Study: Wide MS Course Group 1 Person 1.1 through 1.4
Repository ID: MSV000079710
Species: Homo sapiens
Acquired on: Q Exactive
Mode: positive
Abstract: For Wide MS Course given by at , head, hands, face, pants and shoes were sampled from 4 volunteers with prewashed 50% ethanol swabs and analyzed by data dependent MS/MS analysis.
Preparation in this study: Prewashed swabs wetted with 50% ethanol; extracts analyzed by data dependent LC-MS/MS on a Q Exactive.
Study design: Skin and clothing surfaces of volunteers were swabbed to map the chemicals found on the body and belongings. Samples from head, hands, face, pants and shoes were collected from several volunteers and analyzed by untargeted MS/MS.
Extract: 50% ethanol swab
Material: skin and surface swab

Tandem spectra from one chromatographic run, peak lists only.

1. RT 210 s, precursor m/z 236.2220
> 219.2597(9%)
> 219.1400(12%)
> 213.9260(40%)
> 191.1463(9%)
> 180.1121(10%)
> 179.1064(100%)
> 146.8449(9%)
> 137.0980(51%)
> 123.0429(13%)
> 111.0816(8%)
> 108.0996(8%)
> 107.0865(9%)
> 99.0824(10%)
> 87.0452(13%)
> 81.0711(8%)

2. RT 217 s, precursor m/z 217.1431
> 217.1467(60%)
> 203.1448(10%)
> 194.9449(25%)
> 190.9658(11%)
> 173.0831(30%)
> 172.9528(49%)
> 155.0725(27%)
> 153.1294(64%)
> 145.1034(10%)
> 135.1185(100%)
> 111.0454(11%)
> 107.0868(27%)
> 105.0344(18%)
> 97.0661(29%)
> 95.0863(15%)
> 93.0709(21%)
> 83.0868(11%)
> 81.0708(15%)

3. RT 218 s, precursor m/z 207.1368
> 207.1364(33%)
> 203.0624(9%)
> 177.0570(6%)
> 165.1159(9%)
> 162.0096(5%)
> 150.0676(5%)
> 149.1346(11%)
> 149.0959(9%)
> 149.0726(9%)
> 149.0614(17%)
> 148.0886(6%)
> 143.9968(43%)
> 125.9880(20%)
> 121.1028(5%)
> 120.9825(8%)
> 107.0871(7%)
> 102.9718(19%)
> 84.9602(100%)

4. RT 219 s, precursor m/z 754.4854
> 754.4830(94%)
> 453.3038(14%)
> 385.2724(21%)
> 371.2180(77%)
> 325.2230(8%)
> 324.2231(26%)
> 285.1823(18%)
> 227.1428(9%)
> 202.1074(64%)
> 184.1696(100%)
> 166.1609(21%)
> 145.0507(10%)
> 123.1169(42%)
> 102.0927(29%)
> 84.0821(40%)
> 81.0710(12%)
> 81.0346(11%)
> 79.0554(14%)

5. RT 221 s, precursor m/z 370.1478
> 370.1469(34%)
> 324.1535(6%)
> 323.1461(46%)
> 307.1960(4%)
> 255.1226(5%)
> 239.1104(13%)
> 238.1048(100%)
> 209.1171(5%)
> 193.0849(6%)
> 192.1104(6%)
> 191.1042(75%)
> 181.0847(4%)
> 155.0335(65%)
> 141.0773(4%)
> 124.0871(45%)
> 123.0428(6%)
> 107.0866(4%)
> 89.0609(7%)

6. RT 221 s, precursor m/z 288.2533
> 267.0704(18%)
> 266.0740(13%)
> 265.0385(15%)
> 243.0540(72%)
> 225.1873(6%)
> 225.0431(100%)
> 222.0419(31%)
> 207.0359(13%)
> 204.0348(12%)
> 199.0281(10%)
> 181.0182(35%)
> 166.0997(13%)
> 165.1151(12%)
> 149.1345(24%)
> 124.0884(14%)
> 123.1182(11%)
> 90.9780(17%)
> 85.0659(11%)

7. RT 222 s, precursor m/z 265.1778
> 265.1815(100%)
> 249.1510(6%)
> 243.0933(6%)
> 243.0541(27%)
> 225.0471(36%)
> 220.9086(8%)
> 209.1184(7%)
> 208.1404(11%)
> 207.1354(84%)
> 185.0137(5%)
> 175.0284(5%)
> 161.1349(5%)
> 133.0660(5%)
> 124.1134(6%)
> 123.0816(8%)
> 121.1023(5%)
> 107.0863(6%)
> 99.0452(7%)

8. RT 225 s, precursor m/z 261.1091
> 261.1089(100%)
> 202.1437(51%)
> 193.0397(5%)
> 184.1357(4%)
> 175.0296(8%)
> 151.8591(3%)
> 149.0241(11%)
> 142.1236(6%)
> 90.9780(16%)
> 84.9610(4%)

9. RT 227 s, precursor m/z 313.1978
> 313.1983(36%)
> 165.0884(17%)
> 149.0597(100%)
> 123.1184(5%)
> 105.0339(13%)

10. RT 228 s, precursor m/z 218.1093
> 218.1088(100%)
> 204.0914(3%)
> 203.1453(3%)
> 203.0883(15%)
> 197.0151(2%)
> 194.9460(10%)
> 190.9655(10%)
> 177.0922(3%)
> 175.0756(2%)
> 172.9526(23%)
> 167.9646(2%)
> 167.8312(2%)
> 154.9429(4%)
> 135.0823(2%)
> 133.1021(2%)
> 123.0816(2%)
> 107.0869(3%)
> 105.0349(7%)

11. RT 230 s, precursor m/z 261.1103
> 261.1137(100%)
> 226.9429(4%)
> 214.2191(13%)
> 175.0302(7%)
> 170.9101(3%)
> 157.9650(4%)
> 155.1443(4%)
> 149.0247(6%)
> 127.8275(3%)
> 90.9779(18%)
> 84.9607(4%)

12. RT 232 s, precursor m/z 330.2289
> 273.1942(4%)
> 208.2312(4%)
> 207.1269(19%)
> 195.1396(4%)
> 185.9916(3%)
> 178.9884(6%)
> 170.7880(3%)
> 165.1151(6%)
> 149.0599(100%)
> 148.0878(3%)
> 143.9849(3%)
> 127.0770(5%)
> 124.0885(17%)
> 123.1184(19%)
> 113.0609(7%)
> 105.0349(12%)
> 95.0870(3%)

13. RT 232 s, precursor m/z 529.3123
> 529.3117(100%)
> 430.2314(9%)
> 429.2215(67%)
> 389.1963(15%)
> 383.2291(5%)
> 382.2291(26%)
> 360.2046(4%)
> 343.1984(5%)
> 260.1126(45%)
> 243.1254(5%)
> 220.0846(18%)
> 142.8151(4%)
> 133.0871(6%)
> 123.1170(33%)
> 102.0924(5%)
> 89.0609(8%)
> 81.0710(7%)
> 76.9260(4%)

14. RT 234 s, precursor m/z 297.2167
> 297.2172(3%)
> 280.2136(11%)
> 279.2058(37%)
> 250.9426(22%)
> 232.9280(31%)
> 204.9356(5%)
> 196.1552(12%)
> 195.1506(100%)
> 178.1249(9%)
> 176.9390(3%)
> 158.9292(3%)
> 133.0664(14%)
> 123.0816(4%)
> 109.1022(8%)
> 95.0864(3%)
> 93.0709(3%)
> 84.9611(9%)
> 81.0712(5%)

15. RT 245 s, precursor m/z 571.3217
> 571.3203(29%)
> 362.1959(2%)
> 203.1133(10%)
> 202.1072(100%)
> 196.9332(2%)
> 162.0785(2%)
> 145.0495(19%)
> 128.8715(2%)
> 123.1184(21%)
> 123.1094(5%)
> 84.0819(3%)
> 81.0710(5%)

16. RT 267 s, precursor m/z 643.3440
> 643.3453(29%)
> 628.0214(3%)
> 430.2316(5%)
> 429.2242(24%)
> 389.1907(4%)
> 383.2311(5%)
> 382.2282(14%)
> 260.1165(17%)
> 217.1298(13%)
> 216.1229(100%)
> 203.0574(4%)
> 159.0674(24%)
> 123.1185(37%)
> 115.0402(10%)
> 102.0924(5%)
> 99.0452(5%)
> 84.0819(9%)
> 81.0712(13%)

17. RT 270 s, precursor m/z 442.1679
> 396.1759(9%)
> 395.1666(44%)
> 363.1468(10%)
> 307.3492(5%)
> 274.0639(10%)
> 273.0574(100%)
> 242.0371(9%)
> 241.0317(91%)
> 156.1030(6%)
> 123.1183(12%)
> 123.0427(7%)
> 81.0709(7%)

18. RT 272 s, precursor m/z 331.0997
> 331.1005(19%)
> 272.2623(4%)
> 269.1924(4%)
> 241.1980(4%)
> 207.1268(15%)
> 198.0315(3%)
> 197.0264(20%)
> 165.1156(14%)
> 161.0711(24%)
> 151.0770(5%)
> 150.0648(9%)
> 149.0597(100%)
> 133.0661(4%)
> 124.0884(12%)
> 123.1184(4%)
> 109.1021(4%)
> 105.0712(4%)
> 105.0348(5%)

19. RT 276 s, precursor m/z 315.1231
> 232.9304(2%)
> 150.0650(12%)
> 149.0597(100%)
> 134.0701(4%)
> 133.0648(22%)
> 123.1179(3%)
> 121.1024(2%)
> 105.0351(20%)

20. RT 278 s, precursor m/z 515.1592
> 515.1588(26%)
> 487.1641(30%)
> 469.1528(25%)
> 395.1160(22%)
> 323.0862(10%)
> 293.0748(22%)
> 281.0743(12%)
> 267.0551(20%)
> 265.0742(21%)
> 251.0589(16%)
> 243.0539(61%)
> 226.0498(11%)
> 225.0470(100%)
> 207.0363(11%)
> 203.0258(10%)
> 185.0125(18%)
> 161.0120(16%)
> 143.0034(14%)

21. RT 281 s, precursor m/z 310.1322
> 305.1318(9%)
> 293.2149(8%)
> 293.1792(8%)
> 287.1166(100%)
> 269.1104(21%)
> 254.1428(18%)
> 243.1310(19%)
> 237.1160(50%)
> 237.0913(9%)
> 230.1421(9%)
> 209.1207(51%)
> 208.1351(9%)
> 189.1152(10%)
> 125.0974(11%)
> 123.0816(11%)
> 121.1028(8%)
> 109.1026(10%)
> 107.0868(7%)

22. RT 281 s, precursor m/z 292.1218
> 288.1205(17%)
> 287.1164(100%)
> 275.1685(6%)
> 269.1054(16%)
> 261.1370(16%)
> 247.1725(3%)
> 243.1266(41%)
> 237.1118(57%)
> 225.1188(4%)
> 219.1050(9%)
> 209.1175(30%)
> 191.1086(3%)
> 181.0494(15%)
> 163.0412(3%)
> 153.0566(8%)
> 123.1177(6%)
> 123.0819(8%)
> 111.0455(9%)

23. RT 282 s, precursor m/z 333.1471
> 305.1308(6%)
> 288.1242(12%)
> 287.1163(100%)
> 269.1108(21%)
> 261.1407(12%)
> 243.1294(12%)
> 231.0693(3%)
> 150.0647(4%)
> 149.0598(24%)
> 123.1176(4%)
> 109.1028(3%)
> 95.0868(3%)

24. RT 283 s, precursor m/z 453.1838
> 453.1895(100%)
> 413.2750(11%)
> 355.2154(3%)
> 213.1260(4%)
> 154.9330(2%)
> 123.1185(14%)
> 81.0708(4%)
> 81.0503(2%)

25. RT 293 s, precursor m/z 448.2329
> 297.1330(12%)
> 279.1226(12%)
> 151.0774(9%)
> 149.0620(4%)
> 147.0672(4%)
> 140.1091(4%)
> 135.0824(4%)
> 134.0699(11%)
> 133.0648(100%)
> 129.0561(4%)
> 119.0873(7%)

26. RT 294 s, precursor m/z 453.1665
> 453.1668(100%)
> 413.2726(1%)
> 119.0868(1%)

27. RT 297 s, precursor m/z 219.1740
> 203.1463(48%)
> 177.0926(10%)
> 175.0298(8%)
> 163.0776(16%)
> 161.1345(13%)
> 161.0983(12%)
> 154.9434(11%)
> 131.0874(9%)
> 121.1024(9%)
> 121.0661(11%)
> 119.0867(11%)
> 107.0868(9%)
> 105.0710(14%)
> 105.0349(12%)
> 95.0868(10%)
> 93.0716(8%)
> 90.9783(100%)
> 81.0711(13%)

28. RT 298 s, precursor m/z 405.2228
> 346.2552(15%)
> 322.2136(7%)
> 280.2044(12%)
> 268.0539(6%)
> 262.1917(100%)
> 235.1839(28%)
> 124.8665(7%)
> 123.1177(12%)
> 81.0711(7%)
> 79.1044(5%)

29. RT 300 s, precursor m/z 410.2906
> 410.2887(72%)
> 310.2066(15%)
> 270.1736(12%)
> 243.1044(4%)
> 195.1393(6%)
> 157.1439(15%)
> 156.1383(100%)
> 142.1243(20%)
> 138.1294(23%)
> 134.0695(4%)
> 133.0664(44%)
> 123.1182(14%)
> 111.0457(12%)
> 100.0760(93%)
> 93.0710(5%)
> 93.0348(12%)
> 82.0663(13%)
> 81.0712(26%)

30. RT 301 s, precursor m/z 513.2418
> 513.2412(75%)
> 467.2463(29%)
> 466.2408(73%)
> 420.2447(20%)
> 419.2396(73%)
> 410.1834(8%)
> 363.1783(20%)
> 344.1323(16%)
> 298.1393(18%)
> 297.1304(100%)
> 297.0992(5%)
> 279.1249(5%)
> 241.0683(35%)
> 197.0447(10%)
> 141.0167(9%)
> 123.1182(9%)
> 119.0870(14%)
> 101.0712(23%)

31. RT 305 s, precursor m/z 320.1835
> 320.1835(100%)
> 305.2150(5%)
> 303.2347(4%)
> 303.2010(6%)
> 285.1891(4%)
> 275.2017(4%)
> 263.2025(11%)
> 260.1657(8%)
> 199.1723(10%)
> 133.1026(3%)
> 123.1182(10%)
> 123.0815(3%)
> 121.1024(4%)
> 109.1027(5%)
> 107.0866(7%)
> 105.0711(3%)
> 95.0870(9%)
> 85.0662(28%)

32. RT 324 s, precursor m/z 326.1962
> 305.1791(6%)
> 304.1823(17%)
> 303.1804(57%)
> 285.1693(4%)
> 255.1592(8%)
> 239.0942(4%)
> 238.0984(11%)
> 237.0972(53%)
> 221.1024(12%)
> 219.0864(6%)
> 195.1378(9%)
> 173.0098(5%)
> 172.0137(12%)
> 171.0139(100%)
> 155.0189(16%)
> 153.0034(15%)
> 109.1016(3%)
> 95.0860(3%)

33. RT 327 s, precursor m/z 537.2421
> 537.2419(61%)
> 491.2524(15%)
> 490.2404(32%)
> 443.2476(15%)
> 369.1415(13%)
> 368.1313(74%)
> 345.2418(6%)
> 323.1124(4%)
> 322.1400(15%)
> 321.1298(83%)
> 321.0955(6%)
> 200.0273(10%)
> 199.0212(100%)
> 177.1147(4%)
> 133.0870(5%)
> 123.1182(11%)
> 89.0612(10%)
> 81.0712(4%)

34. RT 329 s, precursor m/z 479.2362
> 479.2347(80%)
> 433.2394(21%)
> 432.2350(62%)
> 387.2206(2%)
> 386.2464(7%)
> 385.2343(30%)
> 345.2367(30%)
> 343.2274(10%)
> 311.1348(15%)
> 310.1256(89%)
> 265.1074(6%)
> 264.1282(15%)
> 263.1251(100%)
> 263.0995(5%)
> 141.0176(65%)
> 123.1170(29%)
> 95.0870(3%)
> 81.0712(10%)

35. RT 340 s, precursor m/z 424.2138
> 378.2086(4%)
> 356.1961(22%)
> 355.1927(88%)
> 353.1774(7%)
> 339.1854(4%)
> 338.1854(25%)
> 337.1822(100%)
> 336.1681(9%)
> 335.1664(33%)
> 333.1488(6%)
> 243.0683(3%)
> 189.0061(2%)
> 149.0231(5%)
> 123.1173(3%)
> 109.1017(4%)
> 97.1019(2%)
> 95.0863(3%)
> 89.0601(4%)

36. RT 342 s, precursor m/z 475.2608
> 475.2605(14%)
> 420.2011(31%)
> 419.1978(100%)
> 419.1464(4%)
> 402.1906(13%)
> 401.1872(43%)
> 364.1376(13%)
> 363.1351(52%)
> 346.1277(18%)
> 345.1246(75%)
> 307.0725(23%)
> 290.0654(19%)
> 289.0621(98%)
> 289.0313(5%)
> 271.0526(7%)
> 213.0345(3%)
> 175.0177(3%)
> 133.0662(4%)

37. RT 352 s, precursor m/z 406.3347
> 406.3289(22%)
> 361.3268(6%)
> 360.3233(18%)
> 284.2662(24%)
> 283.2629(100%)

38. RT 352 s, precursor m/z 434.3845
> 391.3455(5%)
> 349.1947(13%)
> 347.1874(35%)
> 331.1837(19%)
> 329.1773(54%)
> 327.1667(9%)
> 311.1705(10%)
> 309.1571(12%)
> 285.2740(5%)
> 284.2663(43%)
> 283.2629(100%)
> 195.1258(13%)
> 173.0119(6%)
> 149.0235(18%)
> 133.0876(9%)
> 109.1027(13%)
> 89.0611(20%)
> 85.1025(8%)

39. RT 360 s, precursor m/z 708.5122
> 665.4738(8%)
> 664.4575(29%)
> 663.4532(55%)
> 609.4057(6%)
> 608.3929(30%)
> 607.3906(63%)
> 574.8127(2%)
> 552.3322(25%)
> 551.3289(54%)
> 497.2848(8%)
> 496.2685(48%)
> 495.2654(100%)
> 440.2063(20%)
> 439.2027(61%)
> 439.1471(3%)
> 384.1509(10%)
> 383.1400(31%)
> 327.0773(13%)

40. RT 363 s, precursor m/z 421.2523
> 377.2204(13%)
> 376.2215(13%)
> 375.2180(48%)
> 359.2101(17%)
> 358.2112(30%)
> 357.2082(100%)
> 355.1935(23%)
> 353.1841(8%)
> 341.2049(7%)
> 339.1980(16%)
> 337.1822(22%)
> 335.1659(18%)
> 189.0058(17%)
> 177.0079(9%)
> 174.9899(12%)
> 173.0134(9%)
> 172.1438(9%)
> 171.1379(39%)

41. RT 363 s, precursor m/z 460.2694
> 415.2163(6%)
> 404.2058(13%)
> 403.2117(9%)
> 375.2194(33%)
> 357.2078(66%)
> 355.1981(8%)
> 347.1824(10%)
> 347.1451(8%)
> 339.2050(12%)
> 337.1884(11%)
> 311.2947(22%)
> 291.1190(11%)
> 291.0827(11%)
> 135.0803(27%)
> 120.0905(10%)
> 119.0857(100%)
> 109.1022(5%)
> 95.0866(5%)

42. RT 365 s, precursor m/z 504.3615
> 504.3674(12%)
> 489.2083(3%)
> 460.3143(7%)
> 459.3203(19%)
> 404.2502(17%)
> 404.2034(4%)
> 403.2485(41%)
> 403.2067(23%)
> 349.1880(3%)
> 348.1808(32%)
> 347.1763(100%)
> 347.1413(16%)
> 311.2986(16%)
> 292.1225(16%)
> 291.1190(60%)
> 291.0825(14%)
> 235.0516(35%)
> 85.0769(3%)

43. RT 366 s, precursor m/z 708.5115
> 665.4610(4%)
> 664.4565(28%)
> 663.4528(44%)
> 609.3972(5%)
> 608.3940(29%)
> 607.3905(57%)
> 553.3339(4%)
> 552.3307(26%)
> 551.3277(50%)
> 497.2716(7%)
> 496.2686(43%)
> 495.2653(100%)
> 440.2062(20%)
> 439.2028(59%)
> 384.1439(9%)
> 383.1400(30%)
> 327.0775(10%)
> 117.0914(3%)

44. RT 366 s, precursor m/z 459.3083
> 447.3564(4%)
> 404.2135(12%)
> 403.2526(11%)
> 403.2097(38%)
> 348.1870(27%)
> 348.1448(5%)
> 347.1769(100%)
> 347.1426(17%)
> 292.1226(10%)
> 292.0905(4%)
> 291.1190(57%)
> 291.0826(28%)
> 236.0575(10%)
> 235.0516(52%)
> 192.9234(11%)
> 135.0822(20%)
> 119.0858(83%)
> 107.0866(4%)

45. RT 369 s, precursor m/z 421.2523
> 377.2257(15%)
> 376.2248(11%)
> 375.2182(56%)
> 359.2158(21%)
> 358.2120(30%)
> 357.2085(100%)
> 355.2004(24%)
> 339.2046(21%)
> 337.1814(25%)
> 335.1659(23%)
> 203.0245(5%)
> 189.0072(10%)
> 177.0074(7%)
> 174.9921(5%)
> 173.0125(7%)
> 171.1403(33%)
> 95.0868(5%)
> 89.0609(6%)

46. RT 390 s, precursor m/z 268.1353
> 268.1344(27%)
> 241.1228(10%)
> 228.2349(11%)
> 227.1083(34%)
> 223.1190(18%)
> 195.1230(51%)
> 188.0944(11%)
> 187.1000(10%)
> 186.0802(19%)
> 185.0845(9%)
> 185.0026(9%)
> 136.0879(9%)
> 133.0874(9%)
> 122.0724(9%)
> 110.0727(11%)
> 98.9846(100%)
> 95.0867(15%)
> 89.0611(28%)

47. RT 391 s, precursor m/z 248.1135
> 220.1230(24%)
> 207.0911(10%)
> 202.1114(13%)
> 180.0988(11%)
> 179.0926(76%)
> 165.0797(9%)
> 162.0881(10%)
> 161.0821(100%)
> 137.0840(61%)
> 136.0889(10%)
> 124.0871(38%)
> 122.0728(11%)
> 112.0884(11%)
> 111.0932(10%)
> 110.0729(13%)
> 109.0775(17%)
> 95.0620(12%)
> 81.0712(9%)

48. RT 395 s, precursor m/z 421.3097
> 421.3095(100%)
> 366.2503(6%)
> 365.2470(20%)
> 357.2108(1%)
> 310.1932(2%)
> 309.1849(5%)
> 195.1250(1%)
> 171.1391(1%)
> 112.0880(1%)
> 89.0607(1%)
> 85.0770(1%)

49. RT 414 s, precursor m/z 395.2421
> 395.2410(100%)
> 350.2430(10%)
> 349.2410(39%)
> 349.1969(10%)
> 319.1356(5%)
> 303.2336(19%)
> 176.9898(4%)
> 173.0130(4%)
> 128.0837(4%)
> 110.0725(6%)
> 100.1134(5%)

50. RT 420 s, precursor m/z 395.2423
> 395.2407(100%)
> 350.2460(15%)
> 349.2411(38%)
> 349.1945(7%)
> 303.2342(11%)
> 229.1192(3%)
> 206.1195(6%)
> 175.0072(3%)
> 163.0756(3%)
> 110.9232(3%)
> 110.0724(3%)
> 85.0773(3%)
> 85.0659(3%)

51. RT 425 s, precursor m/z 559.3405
> 336.0994(4%)
> 335.0894(16%)
> 281.0282(7%)
> 280.0300(13%)
> 279.0271(100%)
> 278.9992(5%)
> 261.0215(4%)
> 224.9638(4%)
> 223.9706(6%)
> 222.9646(69%)
> 204.9545(9%)
> 188.9792(3%)
> 183.0861(4%)
> 149.0981(5%)
> 128.9245(6%)
> 127.0230(4%)
> 95.0507(6%)

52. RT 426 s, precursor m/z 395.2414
> 395.2413(100%)
> 360.1320(4%)
> 349.2412(35%)
> 349.1976(8%)
> 319.1682(4%)
> 303.2334(8%)
> 258.1469(4%)
> 206.1204(14%)
> 174.9925(5%)
> 158.9659(8%)
> 110.0730(4%)
> 90.9779(18%)
> 90.9727(3%)

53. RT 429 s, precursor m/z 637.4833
> 620.4757(46%)
> 619.4719(100%)
> 564.4171(6%)
> 563.4213(22%)
> 451.2937(7%)
> 433.2777(10%)
> 377.2136(7%)
> 351.2357(6%)
> 349.2203(11%)
> 339.1621(8%)
> 295.1740(20%)
> 293.1563(10%)
> 237.1145(8%)
> 234.1962(8%)
> 233.1896(69%)
> 219.1035(7%)
> 191.1088(18%)
> 177.1298(17%)

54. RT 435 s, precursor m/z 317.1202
> 317.1206(100%)
> 301.1830(3%)
> 299.1991(2%)
> 151.0995(3%)
> 90.9780(9%)
> 82.9462(3%)
> 80.9484(18%)

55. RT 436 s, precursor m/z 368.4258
> 368.4247(100%)
> 327.2333(3%)
> 316.2301(2%)
> 226.7963(2%)
> 177.8482(2%)
> 140.1435(2%)
> 95.0863(2%)
> 90.9777(2%)
> 85.0774(34%)

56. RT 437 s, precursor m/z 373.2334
> 373.2383(26%)
> 328.2366(26%)
> 327.2267(100%)
> 327.1939(8%)
> 168.8755(4%)
> 90.9772(69%)

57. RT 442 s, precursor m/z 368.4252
> 368.4249(100%)
> 356.0127(1%)
> 327.2307(2%)
> 327.1958(1%)
> 303.3172(1%)
> 158.9962(1%)
> 158.9657(1%)
> 111.1183(1%)
> 110.0724(1%)
> 90.9777(3%)
> 88.9589(1%)
> 86.9084(1%)
> 85.0766(16%)

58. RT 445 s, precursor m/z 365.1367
> 365.1360(100%)
> 319.2283(3%)
> 303.2349(4%)
> 278.9707(3%)
> 231.1008(3%)
> 184.8909(6%)
> 161.0196(3%)
> 110.0726(4%)

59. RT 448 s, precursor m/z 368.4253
> 368.4249(100%)
> 327.2349(3%)
> 327.1973(1%)
> 173.1297(1%)
> 110.0730(1%)
> 90.9782(4%)
> 85.0766(13%)

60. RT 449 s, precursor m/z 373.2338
> 373.2389(20%)
> 328.2297(19%)
> 327.2268(100%)
> 327.1928(7%)
> 315.1902(3%)
> 186.8477(3%)
> 105.8745(3%)
> 90.9771(64%)
> 80.9491(4%)

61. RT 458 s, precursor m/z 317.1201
> 317.1206(100%)
> 301.1833(2%)
> 150.0653(3%)
> 110.0727(2%)
> 90.9780(11%)
> 82.9462(12%)
> 80.9484(31%)

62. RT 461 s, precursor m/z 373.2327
> 373.2366(20%)
> 328.2362(27%)
> 327.2267(100%)
> 327.1921(5%)
> 233.1022(3%)
> 163.8724(3%)
> 95.1182(3%)
> 90.9771(74%)

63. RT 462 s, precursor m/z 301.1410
> 301.1411(100%)
> 293.9481(7%)
> 261.1883(8%)
> 261.0745(7%)
> 256.7294(7%)
> 224.2476(7%)
> 148.0879(6%)
> 112.0884(8%)
> 110.0729(7%)
> 107.9681(7%)
> 107.0232(8%)
> 97.0772(12%)
> 90.9780(12%)

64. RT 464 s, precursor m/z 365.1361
> 365.1367(100%)
> 325.2183(3%)
> 319.2293(3%)
> 280.3394(3%)
> 264.8163(3%)
> 247.2563(2%)
> 203.0544(3%)
> 184.8917(13%)
> 162.9993(3%)
> 160.9697(3%)
> 129.9901(3%)
> 90.9781(15%)
> 83.9613(2%)
> 80.9490(5%)

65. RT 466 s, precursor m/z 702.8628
> 430.9136(6%)
> 362.9260(20%)
> 294.9384(6%)
> 227.9545(4%)
> 226.9513(100%)
> 158.9640(48%)
> 90.9771(41%)

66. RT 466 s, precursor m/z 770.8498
> 430.9134(10%)
> 362.9259(21%)
> 294.9382(7%)
> 227.9544(3%)
> 226.9512(100%)
> 158.9640(50%)
> 90.9771(39%)

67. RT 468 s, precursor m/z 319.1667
> 319.1660(100%)
> 280.0742(2%)
> 278.1443(3%)
> 274.8595(8%)
> 273.8612(1%)
> 267.8874(1%)
> 256.8471(1%)
> 252.8795(3%)
> 237.1164(1%)
> 234.8614(1%)
> 216.8525(1%)
> 213.1172(3%)
> 198.8408(1%)
> 184.8888(24%)
> 182.8964(1%)
> 149.0728(3%)
> 107.0619(1%)
> 90.9781(3%)

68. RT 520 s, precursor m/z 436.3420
> 167.0362(17%)
> 167.0241(3%)
> 150.0278(10%)
> 149.0253(100%)
> 140.0981(3%)
